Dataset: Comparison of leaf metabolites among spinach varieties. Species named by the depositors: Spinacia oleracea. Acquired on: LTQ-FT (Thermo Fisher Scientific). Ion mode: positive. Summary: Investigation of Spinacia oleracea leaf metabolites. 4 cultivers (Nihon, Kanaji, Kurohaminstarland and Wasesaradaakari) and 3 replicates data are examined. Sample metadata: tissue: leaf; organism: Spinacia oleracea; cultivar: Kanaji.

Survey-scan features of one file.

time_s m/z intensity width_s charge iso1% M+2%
3117 188.019 1.2e4 39 - - -
3117 1288.174 7.6e3 75 - - -
3117 759.590 6.2e3 25 - - -
3117 609.245 3.9e3 25 - - -
3117 780.551 3.2e3 18 - - -
3119 692.583 1.2e4 16 - - -
3119 1041.846 5.6e3 20 - - -
3119 810.935 4.6e3 10 - - -
3119 1366.842 4.4e3 8 - - -
3119 304.644 4.2e3 20 - - -
3121 394.331 4.0e3 18 - - -
3123 609.264 2.4e4 49 - - -
3123 1123.614 1.6e4 116 - - -
3123 553.596 1.0e4 18 - - -
3123 189.017 8.5e3 23 - - -
3123 304.637 5.0e3 31 - - -
3125 780.526 1.2e4 16 - - -
3125 1126.688 1.1e4 102 - - -
3125 380.037 8.7e3 22 - - -
3125 885.555 8.3e3 18 - - -
3125 1042.344 5.2e3 12 - - -
3125 379.031 5.2e3 63 - - -
3125 759.602 3.2e3 14 - - -
3129 799.440 9.3e3 12 - - -
3131 401.284 4.4e4 14 1 38 -
3131 617.420 2.5e4 28 1 28 -
3131 419.294 1.7e4 10 - - -
3131 380.023 8.6e3 24 - - -
3131 810.880 7.6e3 69 - - -
3131 612.289 6.3e3 20 - - -
3131 236.177 4.1e3 26 - - -
3133 619.436 1.5e4 16 - - -
3133 778.511 7.8e3 24 - - -
3133 189.018 6.1e3 22 - - -
3135 376.042 3.0e4 8 - - -
3135 583.414 2.8e4 22 1 34 -
3135 599.409 1.9e4 38 1 31 -
3135 798.610 1.2e4 44 1 78 -
3135 1219.778 6.9e3 18 - - -
3135 570.325 6.5e3 26 - - -
3137 601.425 2.1e4 18 1 52 -
3137 1287.171 1.6e4 124 - - -
3137 783.466 1.5e4 14 1 45 -
3137 189.019 6.7e3 20 - - -
3137 1118.655 3.3e3 18 - - -
3139 683.575 1.3e4 64 - - -
3139 553.261 1.2e4 20 - - -
3139 810.399 1.0e4 31 - - -
3139 1218.777 5.6e3 28 - - -
3141 585.431 1.8e4 20 - - -
3141 584.424 1.4e4 26 - - -
3141 249.181 1.3e4 50 - - -
3141 352.321 7.3e3 10 - - -
3141 1140.588 5.5e3 22 - - -
3141 810.433 5.3e3 43 - - -
3141 304.646 5.0e3 28 - - -
3141 376.023 4.7e3 35 - - -
3143 609.264 2.1e4 54 - - -
3143 1124.617 1.1e4 142 - - -
3143 765.535 8.7e3 22 - - -
3143 189.018 5.7e3 24 - - -
3145 1125.685 4.5e4 157 - - -
3145 607.255 3.2e4 12 1 42 -
3145 235.165 1.0e4 22 - - -
3145 803.565 8.4e3 16 - - -
3145 1101.724 7.8e3 26 - - -
3145 117.590 5.1e3 18 - - -
3145 812.625 4.8e3 18 - - -
3147 377.032 3.0e3 12 - - -
3149 188.019 1.2e4 29 - - -
3149 280.248 6.8e3 128 - - -
3151 377.041 4.8e4 8 - - -
3151 379.038 3.6e4 18 - - -
3153 188.020 8.7e3 43 - - -
3155 394.349 6.0e3 33 - - -
3157 561.842 7.9e3 23 - - -
3157 608.268 6.2e3 39 - - -
3159 235.182 2.3e4 15 - - -
3159 778.510 7.3e3 12 - - -
3159 610.211 3.9e3 15 - - -
3161 984.854 6.2e3 21 - - -
3163 382.029 1.1e4 25 - - -
3163 189.018 7.2e3 44 - - -
3163 117.590 5.1e3 62 - - -
3166 612.208 6.5e3 19 - - -
3166 403.312 6.2e3 28 - - -
3166 612.291 6.0e3 41 - - -
3166 304.637 4.6e3 11 - - -
3166 610.304 3.0e3 15 - - -
3170 553.595 8.3e3 22 - - -
3170 470.357 6.9e3 35 - - -
3170 645.593 2.8e3 15 - - -
3174 1124.719 3.8e3 18 - - -
3176 377.036 3.5e3 12 - - -
3178 376.042 2.3e4 6 - - -
3178 236.179 4.0e3 33 - - -
3180 394.348 6.7e3 13 - - -
3180 810.934 4.4e3 59 - - -
3182 249.181 1.2e4 60 - - -
3182 692.582 7.3e3 96 - - -
